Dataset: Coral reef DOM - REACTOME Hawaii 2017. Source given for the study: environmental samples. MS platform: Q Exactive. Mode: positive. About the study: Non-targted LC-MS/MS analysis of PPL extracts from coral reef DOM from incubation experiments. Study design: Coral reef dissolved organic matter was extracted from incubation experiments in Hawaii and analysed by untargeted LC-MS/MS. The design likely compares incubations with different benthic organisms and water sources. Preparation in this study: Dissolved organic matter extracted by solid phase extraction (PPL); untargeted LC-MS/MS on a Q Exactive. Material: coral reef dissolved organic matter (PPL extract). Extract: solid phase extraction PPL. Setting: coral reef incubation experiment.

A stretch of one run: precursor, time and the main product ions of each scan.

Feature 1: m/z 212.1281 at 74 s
mz	121.0648	137.0599	149.0598	151.0753	167.0339	167.0703	180.1019	194.1176	212.1284
rel. int.	15.9	2.1	53.4	3.2	3.6	18.3	2.0	100.0	7.4

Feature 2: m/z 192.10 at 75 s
mz	88.0216	91.0543	119.0491	119.9936	123.9643	133.0645	147.0440	149.0596	165.0546	192.1016
rel. int.	10.3	4.7	48.6	100.0	8.7	3.4	16.8	11.7	44.0	80.4

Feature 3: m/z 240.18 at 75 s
mz	84.0820	102.0913	121.0646	122.0681	149.0598	150.0632	194.1175	195.1210	222.0764	222.1118
rel. int.	2.9	4.4	3.8	4.5	9.5	14.0	21.7	100.0	3.6	4.0

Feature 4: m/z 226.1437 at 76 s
mz	91.0541	105.0698	121.0647	133.0647	149.0597	151.0753	163.0389	163.0753	181.0497	181.0857	194.1175	208.0981	208.1331	226.1436
rel. int.	2.9	10.5	3.7	19.7	10.0	50.0	2.7	16.7	4.2	6.0	24.6	20.9	100.0	5.1

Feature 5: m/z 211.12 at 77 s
mz	119.0491	120.0522	148.0471	150.0632	165.0546	166.0581	193.1054	211.1160
rel. int.	3.1	6.3	4.4	2.2	10.2	38.7	100.0	13.1

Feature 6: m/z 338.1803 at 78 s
mz	84.0811	87.0440	88.0756	89.1067	98.0597	99.0441	112.0755	123.0443	126.0914	127.0399	131.0705	144.1019	160.0973	257.3227	292.1599	302.1596	306.1548	320.1701	321.1086
rel. int.	6.8	9.0	29.6	6.8	6.4	7.5	10.6	8.8	7.3	9.4	10.1	86.3	22.2	6.4	7.7	9.4	7.8	100.0	7.6

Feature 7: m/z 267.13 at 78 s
mz	121.0650	163.0389	177.0547	181.0499	194.0810	195.0287	195.0654	208.0968	222.0786	222.1125	249.1237
rel. int.	6.8	4.2	12.7	6.8	15.1	3.2	6.9	31.2	18.5	100.0	4.8

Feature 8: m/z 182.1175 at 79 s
mz	91.0541	119.0491	137.0596	164.1069	182.1174
rel. int.	5.2	49.0	16.8	100.0	3.4

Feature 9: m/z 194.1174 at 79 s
mz	91.0541	95.0491	107.0491	121.0648	121.9894	135.0440	149.0598	151.0753	165.0911	167.0703	194.1176
rel. int.	3.6	1.4	3.8	48.5	1.7	13.2	67.2	8.6	1.9	12.4	100.0

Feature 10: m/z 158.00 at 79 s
mz	78.9972	97.0076	98.0600	106.9919	125.0025
rel. int.	11.3	42.9	3.1	51.3	100.0

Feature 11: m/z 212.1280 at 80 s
mz	121.0648	137.0599	149.0598	151.0754	163.0754	167.0339	167.0705	180.1020	194.1177	212.1286
rel. int.	15.0	2.0	50.0	5.1	2.1	3.0	14.9	2.9	100.0	6.6

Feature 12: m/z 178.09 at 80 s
mz	88.0218	91.0545	105.0334	119.0491	133.0283	151.0390	172.9416	178.0860
rel. int.	2.8	2.3	5.5	7.2	10.9	100.0	4.8	20.8

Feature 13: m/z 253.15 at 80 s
mz	105.0699	133.0649	151.0754	163.0753	181.0493	192.1019	208.1004	208.1333	221.1649	235.1439
rel. int.	3.8	6.8	18.7	4.7	2.3	20.4	10.2	100.0	2.7	2.4

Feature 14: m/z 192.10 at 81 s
mz	88.0217	91.0542	93.0698	119.0491	119.9936	123.9648	147.0440	149.0599	165.0547	192.1017
rel. int.	3.9	4.0	2.0	67.2	34.5	3.9	20.3	12.2	60.2	100.0

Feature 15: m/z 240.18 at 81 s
mz	89.0605	102.0914	121.0647	122.0680	149.0598	150.0630	194.1176	195.0290	195.1210	222.0764	222.1115
rel. int.	2.1	2.9	4.2	3.8	6.8	12.8	21.5	6.3	100.0	10.2	3.2

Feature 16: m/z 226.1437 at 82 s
mz	91.0541	105.0698	133.0647	149.0596	151.0753	163.0753	181.0857	194.1175	208.1331	226.1436
rel. int.	2.8	10.9	19.4	4.1	48.2	16.6	5.8	9.8	100.0	4.8

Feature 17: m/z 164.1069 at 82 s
mz	91.0542	119.0491	121.0647	137.0596	164.1070
rel. int.	22.5	100.0	3.7	27.4	48.7

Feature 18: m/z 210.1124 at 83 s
mz	119.0491	147.0439	149.0596	165.0546	192.1018	210.1124
rel. int.	9.0	6.9	2.9	46.4	100.0	10.5

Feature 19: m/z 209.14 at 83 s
mz	91.0541	92.0575	105.0699	106.0732	119.0491	133.0647	134.0682	135.0804	151.0752	152.0787	163.0387	164.0423	164.0784	164.1070	209.1382
rel. int.	3.7	2.9	4.9	8.1	13.6	3.3	6.4	2.9	10.3	24.8	2.5	3.7	3.7	100.0	18.8

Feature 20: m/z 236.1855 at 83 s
mz	84.0808	94.1168	102.0912	120.1020	176.1068	201.0753	218.1186	218.1749	236.1856
rel. int.	6.3	1.1	50.9	1.9	29.4	1.3	6.1	3.0	100.0

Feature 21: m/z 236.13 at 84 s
mz	84.0808	102.0913	120.1019	176.1069	190.1222	218.1173	218.1740	236.1281
rel. int.	5.1	42.9	1.3	18.3	1.1	2.5	3.3	100.0

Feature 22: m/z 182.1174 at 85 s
mz	91.0540	119.0489	137.0595	164.1067	182.1172
rel. int.	5.6	52.5	16.1	100.0	3.5

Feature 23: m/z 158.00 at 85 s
mz	78.9972	97.0076	106.9919	125.0025
rel. int.	9.6	40.9	47.1	100.0

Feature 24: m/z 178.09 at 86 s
mz	88.0218	105.0335	119.0492	133.0283	151.0390	172.9415	178.0862
rel. int.	2.6	5.1	7.2	11.7	100.0	4.7	23.3

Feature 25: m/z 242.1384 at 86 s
mz	93.0698	121.0648	147.0442	149.0597	149.1235	167.0704	179.0704	182.1542	192.1018	197.0808	210.1127	224.1281	224.1621	242.1373
rel. int.	4.4	52.8	2.4	86.0	2.2	53.7	42.5	2.4	39.7	4.3	20.8	100.0	3.2	46.4

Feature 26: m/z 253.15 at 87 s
mz	105.0699	133.0647	151.0755	163.0755	180.1019	181.0495	192.1021	208.0984	208.1332	221.1652	235.1441
rel. int.	4.3	8.3	18.8	5.2	2.9	7.2	5.8	17.9	100.0	2.4	6.1

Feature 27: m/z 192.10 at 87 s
mz	88.0214	91.0540	93.0697	119.0491	119.9936	123.9642	133.0648	147.0439	149.0598	165.0546	174.0911	192.1017
rel. int.	3.0	5.1	2.7	64.2	22.4	4.3	1.5	18.0	11.7	53.5	1.3	100.0

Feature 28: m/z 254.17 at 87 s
mz	127.0389	133.0650	134.0681	151.0753	152.0789	164.0788	181.1047	182.0529	193.1052	208.0971	208.1328	209.0916	209.1365	236.1470
rel. int.	3.2	2.8	3.3	7.5	17.5	2.1	2.2	6.0	3.5	7.1	15.7	100.0	97.0	2.4

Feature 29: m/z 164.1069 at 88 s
mz	91.0542	119.0491	121.0646	137.0596	164.1069
rel. int.	21.9	100.0	4.0	26.7	49.2

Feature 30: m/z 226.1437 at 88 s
mz	91.0541	105.0698	133.0647	149.0597	151.0753	163.0753	181.0858	194.1175	208.1331	226.1436
rel. int.	2.7	10.7	19.4	2.2	48.2	16.8	5.2	5.2	100.0	4.7

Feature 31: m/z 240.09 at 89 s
mz	89.0597	121.0645	122.0681	149.0597	150.0632	194.1176	195.0287	195.1210	208.0970	222.0761	222.1120	240.0864
rel. int.	4.2	4.3	4.2	8.8	13.5	22.5	25.9	100.0	3.3	45.5	3.5	11.7

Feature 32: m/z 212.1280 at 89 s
mz	121.0647	133.0647	137.0598	149.0597	151.0754	163.0753	167.0340	167.0704	180.1014	194.1176	212.1285
rel. int.	17.1	3.2	2.6	49.6	9.2	3.7	3.6	18.8	3.8	100.0	6.6

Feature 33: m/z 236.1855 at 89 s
mz	84.0808	102.0913	120.1017	160.1334	218.1176	218.1754	236.1854
rel. int.	6.0	48.3	3.6	1.4	1.4	4.4	100.0

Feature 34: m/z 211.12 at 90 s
mz	119.0489	120.0525	148.0469	152.0707	165.0546	166.0580	193.1054	211.1166
rel. int.	2.6	5.2	5.9	5.1	10.8	35.6	100.0	7.4

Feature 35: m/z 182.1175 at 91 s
mz	91.0541	119.0490	137.0596	151.0389	164.1069	182.1174
rel. int.	5.0	47.9	16.7	2.7	100.0	3.6

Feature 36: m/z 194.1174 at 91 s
mz	91.0542	107.0491	121.0648	135.0440	149.0597	151.0754	163.0389	167.0703	194.1175
rel. int.	7.0	4.3	51.3	17.6	69.9	6.3	4.6	12.8	100.0

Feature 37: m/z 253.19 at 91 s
mz	105.0698	133.0647	147.0440	149.0595	151.0754	163.0751	180.1019	181.0496	190.0861	192.1018	194.1181	208.0975	208.1332	221.1653	235.1441
rel. int.	4.4	8.3	7.3	3.0	21.4	5.5	3.7	12.2	5.6	5.8	2.6	33.3	100.0	2.9	23.2

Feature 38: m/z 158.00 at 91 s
mz	78.9972	97.0076	98.0600	106.9919	125.0025
rel. int.	10.3	42.6	2.8	49.8	100.0

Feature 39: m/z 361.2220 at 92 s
mz	111.0079	129.0181	139.0027	157.0137	164.1069	185.0809	194.1177	298.1431	316.1535
rel. int.	2.6	100.0	3.1	6.5	3.9	42.2	15.6	8.4	14.2

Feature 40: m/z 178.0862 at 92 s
mz	105.0335	133.0283	151.0390	178.0862
rel. int.	4.7	11.7	100.0	15.4
